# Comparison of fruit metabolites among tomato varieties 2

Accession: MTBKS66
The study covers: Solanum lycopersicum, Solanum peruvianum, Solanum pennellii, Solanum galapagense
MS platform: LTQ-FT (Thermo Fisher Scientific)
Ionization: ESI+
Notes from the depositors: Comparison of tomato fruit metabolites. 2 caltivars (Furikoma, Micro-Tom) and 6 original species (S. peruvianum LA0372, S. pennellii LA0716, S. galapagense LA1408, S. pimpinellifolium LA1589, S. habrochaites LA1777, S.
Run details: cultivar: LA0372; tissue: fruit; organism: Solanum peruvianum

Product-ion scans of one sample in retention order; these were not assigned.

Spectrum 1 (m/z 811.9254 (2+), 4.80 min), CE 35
mz;Rel. Int.
737.3324;100.00
680.6299;68.65
736.6992;31.88
737.9457;27.08
788.8264;22.13
1166.5183;19.37
667.0405;13.93
723.5964;13.28
794.0543;12.38
681.4300;11.87
1165.4863;10.69
728.5565;10.46
789.5585;9.50
666.2678;7.95
1223.5784;7.12
1067.4701;6.34
802.6549;5.97
1066.4670;5.14

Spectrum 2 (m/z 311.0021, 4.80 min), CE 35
mz;Rel. Int.
282.9977;100.00
247.0159;59.72
268.9688;31.47
245.0350;30.18
205.0138;16.19
268.0493;12.09
282.0324;9.64
246.0138;8.59
248.1455;8.43
204.0282;6.70
210.0934;5.98
203.0031;5.52
209.1111;5.02
202.0651;2.99
244.0561;2.95
240.9661;2.89
212.1875;2.36
211.1709;2.34

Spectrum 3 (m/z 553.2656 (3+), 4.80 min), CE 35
mz;Rel. Int.
690.5069;100.00
631.9727;65.04
541.8862;34.79
676.4667;32.42
575.4862;32.06
733.0142;29.93
622.0143;24.99
691.3442;20.96
701.5599;20.54
425.9749;19.37
457.2668;18.55
532.2361;17.19
538.4018;15.14
533.8473;14.81
681.6484;14.59
481.4370;13.21
533.1861;11.71
451.5007;11.08

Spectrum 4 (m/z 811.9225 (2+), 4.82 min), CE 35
mz;Rel. Int.
737.5827;100.00
736.8547;68.41
680.9202;51.37
680.2086;30.44
788.9736;27.98
1166.5568;17.57
794.5012;13.77
723.2563;13.46
666.6697;12.85
1165.4902;11.81
793.8516;9.23
1223.4919;8.52
1067.5153;7.19
1164.5223;6.41
1066.5417;5.19
682.0125;4.60
1065.5610;4.60
729.0074;4.17

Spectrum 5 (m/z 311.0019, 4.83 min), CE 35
mz;Rel. Int.
283.0011;100.00
247.0482;60.11
269.0446;42.68
244.9778;33.84
282.0948;13.32
267.9722;11.98
205.0945;11.90
246.0360;9.58
203.0191;7.97
210.1942;7.62
248.1130;7.17
204.1177;6.56
202.0170;5.01
209.1118;4.63
212.1848;3.39
211.1470;3.08
178.1407;2.73
177.1249;2.22

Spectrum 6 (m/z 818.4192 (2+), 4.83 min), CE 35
mz;Rel. Int.
786.5981;100.00
736.4461;57.76
777.9922;50.88
1164.4766;33.69
680.3799;31.05
679.7441;25.98
1165.5712;20.78
744.5565;16.50
1065.4023;15.80
722.4500;15.44
1221.4517;13.90
787.4901;13.77
666.0328;12.68
801.0683;10.72
994.4363;9.69
688.0861;8.91
737.4080;8.28
472.3193;8.21

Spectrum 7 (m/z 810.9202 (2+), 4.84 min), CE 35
mz;Rel. Int.
736.5268;100.00
679.8179;37.11
680.5060;28.22
1164.4965;20.97
722.5939;18.15
665.8885;12.12
737.4656;11.19
1165.4714;10.05
787.7893;9.00
788.5180;8.79
1065.3721;8.39
1221.4946;7.75
1222.4995;7.41
793.1763;7.39
727.7612;5.69
1066.4224;4.47
793.9185;4.07
666.6761;4.00

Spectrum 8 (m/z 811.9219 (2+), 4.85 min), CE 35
mz;Rel. Int.
737.3398;100.00
680.5973;44.34
788.8400;13.72
1166.4686;11.92
794.0539;10.05
736.3013;9.74
1165.5062;9.69
723.2188;9.18
681.4612;8.80
728.5032;7.32
666.2527;6.05
1223.4447;5.93
789.5436;5.92
666.9028;5.35
802.5811;5.03
1067.5454;4.92
1066.5066;4.57
1164.5492;4.14

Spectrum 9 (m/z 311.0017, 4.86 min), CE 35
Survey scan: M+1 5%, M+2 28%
mz;Rel. Int.
282.9845;100.00
247.0770;62.45
269.0277;37.18
245.0309;32.93
204.9770;15.73
282.1309;13.78
267.9290;11.11
248.1248;10.88
246.0487;10.39
210.2365;8.62
204.0205;7.76
203.0242;7.45
209.0845;4.41
211.1193;3.98
202.0359;3.03
244.0188;3.02
212.1772;2.98
178.1164;2.83

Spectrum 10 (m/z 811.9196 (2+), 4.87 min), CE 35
mz;Rel. Int.
737.5620;100.00
736.8827;65.48
681.0301;43.73
680.3373;38.50
789.0092;34.38
1166.5139;18.96
667.0043;14.07
1165.4891;13.61
722.9603;10.66
723.5842;10.24
794.5932;10.08
793.8704;10.02
1164.5085;9.66
802.5643;9.27
1223.5688;8.20
666.2458;7.32
1066.4084;7.32
1067.3989;6.09

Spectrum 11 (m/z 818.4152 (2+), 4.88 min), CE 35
mz;Rel. Int.
786.5507;100.00
736.2728;54.35
680.0224;50.73
1164.5435;44.92
777.8036;34.67
736.9179;25.05
1065.4338;19.62
1165.6031;18.44
778.4157;14.95
1221.5122;14.69
665.9689;14.11
994.4157;14.04
744.3425;13.71
801.5006;11.97
800.7632;11.49
1358.5487;8.31
687.9488;8.17
472.2852;7.89

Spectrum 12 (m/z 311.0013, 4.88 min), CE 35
mz;Rel. Int.
283.0410;100.00
247.0653;60.69
269.0607;40.48
245.0820;30.69
282.2126;14.20
267.9482;13.05
246.0862;13.02
205.1022;12.50
204.0721;9.16
209.0107;8.40
203.0357;7.82
210.0610;6.30
248.0244;5.98
202.1105;3.68
178.0888;3.56
240.9219;3.39
211.0520;2.76
244.1508;2.52

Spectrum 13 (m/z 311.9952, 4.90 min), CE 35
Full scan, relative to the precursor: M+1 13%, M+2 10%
mz;Rel. Int.
283.9858;100.00
246.0538;58.64
270.0284;52.20
248.1079;32.25
204.0727;18.35
205.9986;10.34
247.0898;8.97
249.1280;6.54
176.9506;6.22
210.0580;4.90
211.1047;4.76
182.1663;3.12
208.1747;3.02
209.2082;2.82
242.0730;2.73
179.0826;2.35
227.1145;2.18
218.1916;1.16

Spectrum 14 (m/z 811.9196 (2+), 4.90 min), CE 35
mz;Rel. Int.
737.3604;100.00
680.9573;50.88
736.6443;36.13
788.9778;27.98
680.1507;23.46
738.0214;18.32
1166.4893;16.82
723.5396;12.51
1165.5522;11.96
666.9656;10.72
1223.4822;8.47
794.5140;8.17
666.1243;6.79
1164.6519;6.34
1067.4541;6.20
722.7171;5.63
1222.4714;5.54
793.8445;5.38

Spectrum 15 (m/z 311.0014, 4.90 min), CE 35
mz;Rel. Int.
283.0372;100.00
247.1097;59.77
268.9893;36.25
245.0972;26.54
205.0090;15.59
267.9919;13.64
248.1282;12.83
282.1516;12.45
246.2571;11.30
203.0397;7.15
209.2147;6.52
203.9707;6.39
210.2050;6.17
178.0767;4.39
211.1604;4.10
202.0327;3.82
244.2316;3.59
177.1011;3.30

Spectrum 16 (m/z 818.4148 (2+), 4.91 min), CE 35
mz;Rel. Int.
786.5766;100.00
736.5645;52.88
680.0103;50.83
777.9421;46.14
1164.4988;36.72
1065.4540;17.21
1165.6497;14.09
722.5656;13.27
1221.4686;11.58
665.8359;8.49
744.6588;8.15
994.3410;7.96
1358.5787;7.72
571.3932;7.53
800.8129;7.50
801.5655;6.52
472.3089;6.26
1136.4856;6.13

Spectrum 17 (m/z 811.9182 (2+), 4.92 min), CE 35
mz;Rel. Int.
737.3727;100.00
681.0655;37.89
736.6451;35.67
680.3374;31.03
789.0173;30.30
738.0034;18.84
1166.5311;16.81
1165.5217;13.34
723.4897;12.98
667.0034;11.61
666.1893;8.71
794.5448;8.37
1223.5144;7.41
793.8543;6.15
1222.5724;5.99
1164.5002;5.84
1067.4750;5.74
722.8348;4.78

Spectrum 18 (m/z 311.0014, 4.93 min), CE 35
mz;Rel. Int.
283.0308;100.00
247.0487;63.38
268.9435;43.77
245.0217;29.20
204.9354;15.99
267.9279;14.01
246.1927;11.58
282.0663;10.16
248.1151;9.81
203.9755;7.29
203.0542;6.62
212.1600;6.20
210.1564;4.79
209.1501;4.55
178.0179;4.04
202.0444;3.57
244.0452;2.96
175.9919;2.96

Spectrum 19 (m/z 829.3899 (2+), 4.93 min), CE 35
mz;Rel. Int.
583.3303;100.00
1058.2889;41.89
709.9328;29.93
1075.3044;24.72
584.4201;22.46
812.0195;16.94
701.0773;14.92
1059.4087;12.88
1057.2760;11.62
631.9587;11.20
680.4222;10.85
797.5626;10.72
808.4815;9.91
960.3167;8.44
978.4107;7.86
1076.4156;7.66
850.3349;7.53
692.2869;6.87

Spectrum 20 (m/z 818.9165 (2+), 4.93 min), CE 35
mz;Rel. Int.
786.5713;100.00
736.4991;58.64
777.8447;36.82
1164.5201;35.11
679.7815;26.78
680.4816;22.22
1165.5288;21.08
778.6041;18.21
665.9515;15.48
801.5475;15.48
1065.4758;15.27
744.5201;13.20
787.4475;13.20
722.7158;11.87
1221.4844;10.08
1222.5027;8.48
1066.4771;8.28
688.0192;7.73

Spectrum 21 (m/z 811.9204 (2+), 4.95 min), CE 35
mz;Rel. Int.
737.1461;100.00
680.9628;42.48
737.9544;25.15
680.2189;25.10
788.8647;19.76
1166.4978;14.39
666.5878;11.98
794.0983;11.04
723.2660;10.02
1165.5688;8.39
728.5369;7.85
1223.5552;6.43
789.5772;6.05
1066.4714;5.38
802.6526;5.27
1067.4980;5.08
1222.6267;4.15
995.4886;3.72

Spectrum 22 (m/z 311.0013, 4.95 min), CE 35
mz;Rel. Int.
282.9583;100.00
247.0628;60.01
269.0097;41.19
245.0151;27.69
205.0942;14.84
267.9258;13.71
282.0392;13.40
246.1686;12.98
204.0359;8.24
203.0141;7.75
248.1639;7.70
210.1779;7.14
202.0357;5.79
177.9950;5.36
209.1637;5.12
244.2297;4.39
226.0056;3.64
177.1133;3.47

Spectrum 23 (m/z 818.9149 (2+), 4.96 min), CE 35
mz;Rel. Int.
736.5433;100.00
787.0866;87.26
680.0834;84.72
786.3877;83.25
778.0571;77.25
1164.5190;67.53
1165.5007;34.59
801.1234;31.67
1065.3517;26.49
666.1214;21.29
1066.4475;21.14
1221.5051;19.15
722.5378;16.19
778.9080;13.53
737.4642;13.45
1358.5695;11.98
994.4626;11.84
809.4847;11.68

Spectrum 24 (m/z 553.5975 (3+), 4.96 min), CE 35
mz;Rel. Int.
690.5464;100.00
631.8112;44.53
733.1360;41.21
541.8289;33.59
701.5571;33.18
676.5455;29.25
575.2857;28.61
532.5869;25.68
451.4319;24.40
533.5469;23.88
632.5499;23.74
457.3125;23.07
747.1730;20.84
621.9543;19.12
691.5329;18.01
547.4445;17.72
539.1678;15.67
425.7759;15.64

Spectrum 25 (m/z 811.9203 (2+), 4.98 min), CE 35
mz;Rel. Int.
737.3889;100.00
680.9370;50.39
736.7493;42.65
788.9957;28.96
680.1589;26.20
737.9918;19.31
1166.5304;17.63
723.5748;15.82
1165.5610;14.89
666.2415;10.59
794.5038;9.78
667.0841;9.32
1223.5128;8.40
793.7988;7.55
728.5996;7.54
1067.4453;7.45
1164.5813;6.35
722.7578;5.39

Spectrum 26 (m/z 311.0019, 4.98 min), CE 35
mz;Rel. Int.
282.9738;100.00
247.0340;61.43
268.9531;37.60
245.0485;32.25
205.0285;14.23
268.0361;12.72
246.1585;12.68
248.0312;10.04
282.1049;9.82
209.1576;7.92
204.0070;7.62
210.1684;6.48
203.0148;5.93
176.9902;3.67
202.0052;3.23
212.0492;3.07
177.9382;2.89
244.1162;2.89

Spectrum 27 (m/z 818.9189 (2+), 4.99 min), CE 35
mz;Rel. Int.
786.6340;100.00
680.0565;52.05
778.0801;48.07
1164.5210;38.21
736.2924;36.91
736.9424;32.42
1165.5657;21.69
666.1417;19.14
1065.4034;17.50
1221.5146;16.50
787.4658;13.51
722.5198;13.06
744.5332;11.35
801.5521;10.97
800.7524;10.13
994.3342;10.10
1358.6278;9.00
727.9236;8.89

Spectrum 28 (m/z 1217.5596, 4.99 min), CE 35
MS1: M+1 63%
mz;Rel. Int.
394.9498;100.00
782.3238;90.38
585.5046;80.37
786.4696;41.85
1199.2048;26.10

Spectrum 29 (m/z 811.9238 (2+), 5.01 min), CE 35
mz;Rel. Int.
737.1483;100.00
680.9675;40.62
789.0147;24.56
738.0095;21.53
680.2335;20.89
1166.5433;15.12
723.2166;15.10
666.6154;13.82
1165.5740;9.50
794.5731;9.35
793.8521;6.18
1223.5623;5.94
728.5241;5.84
1067.5042;5.80
1164.6483;5.53
1222.5728;5.30
1066.5353;5.07
724.0261;4.48

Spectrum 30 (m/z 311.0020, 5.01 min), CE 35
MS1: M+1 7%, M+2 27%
mz;Rel. Int.
283.0686;100.00
247.0987;64.36
269.0507;33.89
245.0772;30.52
282.1952;15.60
205.0453;13.55
246.1750;11.92
267.9000;10.84
248.2006;8.90
203.0237;7.57
210.2374;6.13
203.9950;6.12
209.2675;5.76
177.0312;4.00
178.0370;3.45
212.2284;3.40
244.1811;3.35
202.0828;3.28

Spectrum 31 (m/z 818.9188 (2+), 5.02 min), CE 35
mz;Rel. Int.
786.6592;100.00
736.5269;68.60
679.9996;50.98
777.7812;38.33
1164.5199;34.50
665.9907;23.66
801.1755;19.09
778.3828;18.76
1165.6182;16.98
722.5808;16.77
1221.5610;14.45
1065.5178;11.80
737.3211;11.46
744.1743;8.91
1222.5226;8.44
779.0023;8.33
472.3123;7.96
1358.6061;7.67

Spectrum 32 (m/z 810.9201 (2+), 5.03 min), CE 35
mz;Rel. Int.
736.5796;100.00
680.4641;30.05
679.7970;26.00
1164.5210;19.81
722.6348;14.56
737.4084;12.32
787.8940;12.25
1165.5280;9.73
788.6400;9.20
665.7790;9.12
793.2133;8.71
1221.4714;7.89
666.4683;7.55
1065.4611;7.41
727.7094;6.46
1066.4808;3.77
1222.5088;3.27
308.2300;3.19

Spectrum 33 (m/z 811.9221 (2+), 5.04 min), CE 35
mz;Rel. Int.
737.1566;100.00
680.9355;39.48
788.9956;19.29
737.9526;18.21
680.1705;17.96
1166.5629;12.21
794.0607;11.62
666.9822;10.81
723.3565;9.67
1165.5167;8.35
666.2754;6.86
1223.5007;6.00
1067.4767;5.29
1164.5021;5.20
1066.4246;4.72
728.3090;4.28
995.4144;3.85
802.6909;3.78

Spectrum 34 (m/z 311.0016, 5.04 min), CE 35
mz;Rel. Int.
282.9399;100.00
247.0242;54.25
245.0267;26.86
269.0037;25.59
268.0486;12.70
205.0975;12.59
246.0278;8.98
248.1323;7.48
203.0818;5.69
204.0114;5.49
210.0772;4.97
209.0291;4.90
178.0737;3.46
211.0852;3.25
177.0885;3.05
201.9908;2.39
244.0465;2.39
241.0686;2.33

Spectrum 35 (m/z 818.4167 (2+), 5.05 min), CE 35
mz;Rel. Int.
786.6169;100.00
679.9782;42.38
736.9641;41.06
1164.4918;36.79
736.2181;33.54
777.7208;28.93
778.4703;24.65
1165.5455;23.47
1065.4508;17.70
666.0123;17.47
801.0698;16.60
680.8406;14.15
787.4724;13.20
472.3301;12.57
744.4181;12.16
722.6926;11.12
1222.4550;9.77
1221.4446;9.76

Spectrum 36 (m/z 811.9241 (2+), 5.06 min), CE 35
mz;Rel. Int.
737.5592;100.00
736.9020;65.67
680.9175;51.37
788.9681;29.03
680.1910;24.90
1166.5447;19.75
723.5154;16.17
1165.5300;13.35
666.9899;13.12
794.0748;12.81
1223.5005;8.31
1066.4662;8.03
728.2440;7.24
666.2110;6.78
1164.5388;6.45
722.8094;6.28
1067.4412;6.25
802.3712;5.00

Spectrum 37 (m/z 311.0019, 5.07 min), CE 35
mz;Rel. Int.
283.0047;100.00
247.0558;54.59
268.9766;37.55
245.0558;25.95
268.0364;14.50
205.0200;12.98
282.1311;10.06
246.1710;9.33
210.0566;7.53
248.1320;7.23
204.0373;6.62
203.0542;6.60
209.0737;5.62
176.9650;3.81
202.0344;3.74
244.1877;3.73
178.0472;2.67
210.9723;2.54

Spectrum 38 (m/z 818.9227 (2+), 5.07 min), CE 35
mz;Rel. Int.
786.6121;100.00
736.5971;82.62
680.0497;59.67
1164.5293;48.71
778.1144;45.70
787.5169;24.44
1165.5483;23.96
801.4155;20.90
1065.4684;18.66
666.0547;18.64
1221.6019;15.97
722.5262;14.47
688.0283;10.68
744.5126;9.16
1358.5232;9.11
994.5457;8.98
808.4202;8.76
472.2176;8.07

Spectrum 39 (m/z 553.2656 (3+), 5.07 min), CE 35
mz;Rel. Int.
690.4843;100.00
631.9959;49.15
575.4623;32.10
541.7855;30.91
733.0958;27.17
701.5660;27.05
676.5172;25.17
622.0064;24.71
457.1633;23.63
691.3882;23.23
532.3530;21.39
533.4669;21.33
632.9388;19.93
460.6413;18.19
547.4319;17.96
681.6713;17.31
542.6196;14.28
426.4530;14.06

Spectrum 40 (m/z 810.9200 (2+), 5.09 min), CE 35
mz;Rel. Int.
736.3077;100.00
736.9657;83.94
679.8295;63.38
788.1199;37.16
680.4355;35.33
1164.5366;34.08
722.6404;28.81
666.0895;24.74
1165.4911;14.70
1065.4250;13.40
1221.5679;13.11
793.7256;11.60
681.0787;8.53
727.7103;7.69
792.8292;7.56
1066.4304;6.62
1222.7091;6.46
308.1749;6.34

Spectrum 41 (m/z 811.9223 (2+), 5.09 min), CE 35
mz;Rel. Int.
737.4648;100.00
680.8426;57.28
736.6646;28.20
1166.5017;16.05
788.8021;15.25
723.2039;14.03
1165.5714;10.69
794.2702;10.22
666.9623;8.40
679.9319;8.01
789.4149;6.98
666.1965;6.24
802.6557;6.21
1223.4890;6.20
1164.5759;5.84
1067.4758;5.05
728.7328;4.78
1066.4846;4.41

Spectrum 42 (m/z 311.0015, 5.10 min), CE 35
mz;Rel. Int.
282.9774;100.00
247.0282;56.54
268.9625;35.18
245.0607;29.13
205.0909;14.95
268.0396;13.62
282.1749;12.92
246.1613;12.46
248.0388;8.78
209.1198;7.79
203.9874;7.13
210.0809;5.94
202.9591;5.21
176.9606;4.31
202.0355;3.63
177.9382;3.53
244.2576;3.29
175.9968;2.86

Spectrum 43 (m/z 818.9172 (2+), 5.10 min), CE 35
mz;Rel. Int.
786.5986;100.00
736.2303;47.78
777.7140;39.04
1164.5367;35.82
679.7488;35.03
737.0831;34.79
778.4654;27.37
680.4759;26.27
1165.5500;25.54
744.5593;18.52
1221.4630;17.79
1065.3610;16.49
801.0013;15.31
666.0019;14.44
787.5266;13.82
722.5805;11.00
1066.3309;10.46
802.0834;9.44

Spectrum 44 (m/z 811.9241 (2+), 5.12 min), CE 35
mz;Rel. Int.
737.1500;100.00
680.9814;28.78
680.2427;21.47
737.9589;18.27
788.8032;15.66
1166.5623;13.00
723.4556;9.63
1165.4984;9.34
666.8640;8.13
794.1544;7.09
789.4601;6.54
1066.5120;6.46
1223.5328;5.68
728.7427;5.62
666.2601;5.25
1164.4265;4.65
1222.5603;3.84
802.6560;3.81

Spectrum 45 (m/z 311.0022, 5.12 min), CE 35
mz;Rel. Int.
283.0375;100.00
247.0385;55.81
268.9764;33.20
245.0799;30.40
205.1015;13.46
282.0613;12.46
267.9551;10.89
246.1580;9.60
248.1034;8.81
202.9677;7.12
203.9879;7.10
210.0298;6.97
208.9728;4.82
181.2132;3.72
202.0309;3.42
178.1041;3.34
176.9874;3.09
244.1134;2.96

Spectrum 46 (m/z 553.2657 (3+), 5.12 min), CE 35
mz;Rel. Int.
690.5422;100.00
631.9483;48.19
541.8547;39.04
676.5884;30.59
733.2189;29.05
575.2380;24.84
621.9200;24.37
533.6601;21.62
425.9218;18.63
481.4117;17.97
701.5203;17.25
575.9940;14.99
691.4214;14.88
538.4976;14.28
681.6463;13.61
457.0506;12.95
724.5348;12.40
529.4442;10.86

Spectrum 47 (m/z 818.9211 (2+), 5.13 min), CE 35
mz;Rel. Int.
786.6573;100.00
778.0381;55.71
737.0265;54.15
1164.4860;46.48
736.3069;41.04
679.8212;28.69
680.5001;23.45
1065.3950;20.68
1165.4999;18.01
787.5021;17.11
744.5051;17.03
800.9871;16.82
666.1298;16.74
722.6415;13.57
472.2942;10.12
1066.4822;9.33
688.0127;8.94
1221.5586;8.03

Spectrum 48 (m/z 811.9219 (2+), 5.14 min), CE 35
mz;Rel. Int.
737.4482;100.00
681.0172;41.33
736.6957;25.00
788.8837;21.94
680.1236;17.64
1166.5093;15.25
723.2132;13.43
1165.5667;13.00
666.2617;11.18
667.0240;9.78
793.9523;9.41
1223.6702;7.84
738.4178;7.26
794.5718;6.99
1067.3953;6.25
1222.4464;6.20
728.6992;5.97
1164.4078;4.14

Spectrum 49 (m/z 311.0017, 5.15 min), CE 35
mz;Rel. Int.
283.0679;100.00
247.0539;59.67
245.0363;31.13
268.9335;30.08
268.0157;13.51
205.1039;13.17
246.2010;11.83
281.9982;9.86
248.0752;8.92
204.1071;7.71
203.0807;7.59
210.0760;5.29
209.0318;4.59
212.1279;4.05
244.0130;3.72
178.0420;3.60
202.0022;2.93
211.1293;2.87

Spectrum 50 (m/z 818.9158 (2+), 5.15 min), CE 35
mz;Rel. Int.
786.6102;100.00
736.5334;59.72
778.0272;53.08
680.1306;43.68
1164.4865;38.45
1165.5193;20.03
1065.4354;15.37
666.2141;14.36
722.5809;12.77
1221.4893;12.34
737.4425;12.15
744.5640;11.93
787.4749;11.83
1066.4868;10.10
801.1657;9.62
472.2449;7.81
802.0817;7.61
1358.4994;7.51

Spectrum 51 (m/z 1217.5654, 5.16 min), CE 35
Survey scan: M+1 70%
mz;Rel. Int.
448.1541;100.00
363.5171;81.59
1191.1531;31.30
609.2473;23.28

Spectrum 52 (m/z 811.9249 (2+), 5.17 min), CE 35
mz;Rel. Int.
737.5656;100.00
736.9294;70.51
681.0562;40.87
680.3034;34.52
788.8859;25.90
723.5703;18.49
1166.4722;17.82
1165.4852;17.38
794.1967;16.35
666.9628;13.54
666.2145;7.75
1067.4595;7.36
728.2108;6.58
1164.4263;6.51
1223.5166;6.15
1222.4988;5.95
1167.5103;4.93
802.8438;4.88

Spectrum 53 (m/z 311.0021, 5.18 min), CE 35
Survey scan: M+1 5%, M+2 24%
mz;Rel. Int.
283.1037;100.00
247.1500;56.25
269.0646;37.72
245.1643;34.25
267.9931;15.48
282.2960;13.22
205.0830;12.48
246.1241;10.99
248.1269;9.55
203.9970;7.19
203.0435;5.77
210.1967;5.66
209.1318;5.14
212.1284;4.83
244.2750;3.87
202.0482;3.63
177.9915;3.32
177.0494;3.29

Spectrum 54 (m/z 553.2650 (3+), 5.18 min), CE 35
mz;Rel. Int.
690.5286;100.00
541.9307;31.30
631.7141;28.47
575.4603;27.83
632.4241;27.83
676.5233;26.68
701.5320;24.56
733.0615;21.81
533.5887;19.70
621.9821;19.53
691.4301;17.32
481.2075;17.09
457.1566;15.59
547.4088;14.50
747.0457;14.04
531.9599;13.02
538.4095;11.75
681.6185;11.74

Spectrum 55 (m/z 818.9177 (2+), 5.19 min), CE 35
mz;Rel. Int.
680.0886;100.00
786.9872;80.18
786.3613;78.96
1164.4722;69.04
736.2879;62.60
737.0190;61.62
777.7735;56.01
778.5983;51.12
1165.4971;38.65
722.6202;26.64
801.0340;25.51
665.9671;23.33
1065.3600;22.51
744.6026;22.11
994.3721;18.31
787.5995;17.32
1221.4221;16.88
1066.5684;14.09

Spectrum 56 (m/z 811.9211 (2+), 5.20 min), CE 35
mz;Rel. Int.
737.3354;100.00
680.6132;80.52
736.5916;40.26
738.0220;35.64
789.0303;31.64
723.1962;27.32
1166.5725;22.75
794.0413;18.82
666.6971;16.56
681.4116;15.62
1165.5854;14.16
1223.6077;6.88
1067.4559;6.43
1164.4717;5.99
1222.8479;5.76
1221.9849;5.59
1066.4011;5.36
1167.5870;4.63

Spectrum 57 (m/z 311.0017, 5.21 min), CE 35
mz;Rel. Int.
283.0440;100.00
247.0710;58.06
245.0951;28.34
269.0548;27.93
205.0677;14.17
267.9918;13.83
246.1543;12.83
282.1991;12.67
248.1007;9.33
203.0275;7.31
210.0713;5.99
204.0041;5.38
209.0951;4.77
212.1197;4.32
176.9815;3.80
177.9328;3.76
211.0886;3.51
202.0026;3.26

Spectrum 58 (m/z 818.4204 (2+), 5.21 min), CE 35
mz;Rel. Int.
786.6295;100.00
736.5314;74.66
680.0726;51.66
777.7856;44.02
1164.4945;40.06
1165.4835;23.08
778.5397;22.77
666.0536;15.73
1065.4709;15.49
1221.5073;13.16
722.6082;12.00
801.6210;12.00
787.5117;11.94
800.7827;10.21
737.4697;8.84
687.8932;8.72
994.4629;8.63
1222.5906;8.23

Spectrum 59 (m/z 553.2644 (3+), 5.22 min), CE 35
mz;Rel. Int.
690.5607;100.00
676.5915;31.98
632.5483;31.71
631.7440;30.76
575.3688;26.81
542.0157;25.98
621.9391;24.63
733.1326;23.99
533.5276;22.20
425.9088;18.16
456.9982;16.83
532.0732;16.50
701.3668;16.16
541.3621;14.97
519.6632;14.54
451.5518;13.90
529.4629;13.65
681.6088;12.78

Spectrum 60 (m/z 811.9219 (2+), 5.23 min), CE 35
mz;Rel. Int.
737.5126;100.00
736.8253;49.32
680.9465;47.68
788.7699;23.03
680.1845;21.45
1166.4797;16.04
794.0942;14.43
666.7004;12.06
1165.4904;12.02
723.3181;11.72
1067.4116;6.69
728.5556;6.46
1066.4834;6.03
1223.4722;6.01
789.4827;5.73
1222.5779;5.70
1164.4314;4.90
1167.4514;4.56

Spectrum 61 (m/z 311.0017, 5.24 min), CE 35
mz;Rel. Int.
283.0072;100.00
247.0780;63.04
269.0475;42.80
245.1338;24.30
282.1670;15.78
267.9473;14.65
205.0185;13.34
246.0289;9.35
203.0221;8.96
248.1126;7.66
209.1675;7.13
204.0661;6.73
210.0976;5.41
177.0546;3.49
241.0920;2.89
244.0690;2.82
212.0808;2.69
178.0816;2.55

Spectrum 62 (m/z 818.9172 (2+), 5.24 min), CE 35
mz;Rel. Int.
736.5256;100.00
786.4019;82.47
787.0405;77.49
1164.4636;55.66
679.8910;54.44
777.7570;40.38
1165.5210;32.20
680.5067;32.13
778.3649;27.49
801.0220;26.64
1065.4271;24.30
744.8207;23.54
1221.5127;20.43
666.0659;17.87
994.3839;16.16
687.7820;12.89
1222.5507;12.78
472.2663;12.71

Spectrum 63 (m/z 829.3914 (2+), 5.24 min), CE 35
mz;Rel. Int.
583.3221;100.00
1058.3389;39.31
709.9849;29.54
1075.3579;23.32
584.4783;18.14
1057.3870;16.08
1059.3798;13.02
680.4248;12.40
811.6769;12.31
797.4683;12.04
701.5834;11.47
707.5786;9.83
978.3445;9.81
1076.3972;9.53
812.3510;9.50
692.3798;9.13
631.7861;8.64
960.3074;7.62

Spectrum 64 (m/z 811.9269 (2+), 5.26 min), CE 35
mz;Rel. Int.
737.4755;100.00
680.9400;45.29
736.6328;33.06
788.9623;23.62
680.1862;18.19
1166.5430;15.58
723.4695;11.16
667.0110;10.88
1165.5854;9.01
1223.5079;8.72
666.1712;7.68
794.4850;7.50
793.8173;6.27
1164.6190;5.70
1066.4734;5.22
1067.4922;5.01
802.5416;4.85
1222.4884;4.65

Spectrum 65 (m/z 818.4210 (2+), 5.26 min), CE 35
mz;Rel. Int.
786.5814;100.00
736.4401;73.44
680.0295;48.14
1164.4996;35.03
777.7595;33.98
778.3968;22.01
666.0786;17.88
801.0587;16.27
722.4928;16.15
1165.5359;15.36
744.1225;14.32
1065.4429;13.22
1221.4591;12.43
994.3203;9.92
472.2336;7.82
1066.4503;7.47
745.0120;6.96
1222.4229;6.41

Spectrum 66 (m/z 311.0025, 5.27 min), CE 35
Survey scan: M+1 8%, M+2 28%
mz;Rel. Int.
283.0113;100.00
247.1009;55.13
268.9113;31.03
245.0421;30.81
246.3019;16.33
204.9683;12.87
267.8999;12.16
282.1514;11.68
248.1309;7.39
203.9326;6.46
203.0093;6.14
210.1674;5.82
209.2143;4.64
177.0266;3.82
178.0401;3.72
201.9135;3.23
212.1514;3.03
244.1235;2.68

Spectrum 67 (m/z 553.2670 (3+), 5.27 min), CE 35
mz;Rel. Int.
690.5703;100.00
631.8480;46.31
575.4905;41.04
676.5433;34.84
542.3311;26.64
533.6917;26.00
621.8961;26.00
632.6773;24.37
532.3128;23.63
538.1723;20.63
425.7198;19.90
541.6685;19.65
457.1186;18.79
701.6660;18.77
547.4604;18.65
732.9283;17.93
691.5646;16.21
504.5497;15.58

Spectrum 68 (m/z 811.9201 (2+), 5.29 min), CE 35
mz;Rel. Int.
737.4761;100.00
680.9138;45.87
736.6300;27.93
680.1918;24.74
788.8608;23.47
723.2147;16.47
1166.4688;13.59
1165.4608;13.16
794.0774;10.73
667.0167;9.78
666.2326;7.88
1164.4794;7.23
789.4990;6.54
1066.4425;6.33
1223.5266;5.20
1067.5460;4.99
1222.5868;4.87
1167.5330;4.51

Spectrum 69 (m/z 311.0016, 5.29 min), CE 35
mz;Rel. Int.
283.0753;100.00
247.0808;61.13
268.9425;38.23
245.0413;25.15
267.9396;12.89
204.9615;11.98
246.0771;9.84
282.0018;9.75
248.1034;8.73
204.0125;8.17
210.1616;6.79
203.0076;5.99
201.9950;5.55
209.1639;4.71
212.1389;4.24
178.0826;3.52
244.2881;3.49
176.9639;2.81

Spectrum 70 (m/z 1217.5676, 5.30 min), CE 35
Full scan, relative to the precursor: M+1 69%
mz;Rel. Int.
1199.5752;100.00
1005.6967;65.38
577.1135;33.89

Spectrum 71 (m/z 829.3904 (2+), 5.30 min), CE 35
mz;Rel. Int.
583.3300;100.00
1058.2786;36.67
710.0163;25.71
1075.3793;23.66
584.4641;15.50
1059.4531;14.25
812.3309;13.68
701.1241;12.70
1057.3545;12.44
811.7175;11.03
680.3996;10.63
797.3498;9.80
797.9965;9.49
631.9069;9.27
850.2415;8.91
978.2967;8.86
1076.3801;7.97
707.4348;7.68

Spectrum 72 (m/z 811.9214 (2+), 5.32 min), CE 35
mz;Rel. Int.
737.5088;100.00
736.7621;56.20
680.9447;48.88
789.0479;33.18
680.2191;23.80
1166.5117;19.09
723.4848;14.78
666.6642;13.98
794.1506;13.33
1165.5104;12.04
802.6661;9.45
1223.5654;8.89
1067.4231;7.19
1164.4475;6.77
1066.4468;6.41
722.6041;5.82
1167.4657;5.10
1065.5100;4.59

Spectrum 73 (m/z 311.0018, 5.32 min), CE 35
mz;Rel. Int.
283.0187;100.00
247.0344;58.74
269.0007;38.92
245.0739;29.88
205.0126;13.24
267.9135;12.45
246.1004;11.77
282.0111;8.25
210.0610;8.15
204.0035;7.91
248.0597;7.89
203.0060;7.18
209.1720;5.73
178.0832;3.78
212.1435;3.72
244.0369;3.15
177.0886;2.97
202.0054;2.85

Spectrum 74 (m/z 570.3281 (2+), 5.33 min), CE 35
mz;Rel. Int.
541.5189;100.00
561.3079;8.37
505.9756;6.98
548.3851;6.56
539.4039;6.25
483.0557;5.96
492.0586;5.43
561.9161;5.25
408.3068;2.45
449.0352;1.87
440.0687;1.83
556.3812;1.79
540.0256;1.68
872.4321;1.58
729.5786;1.20
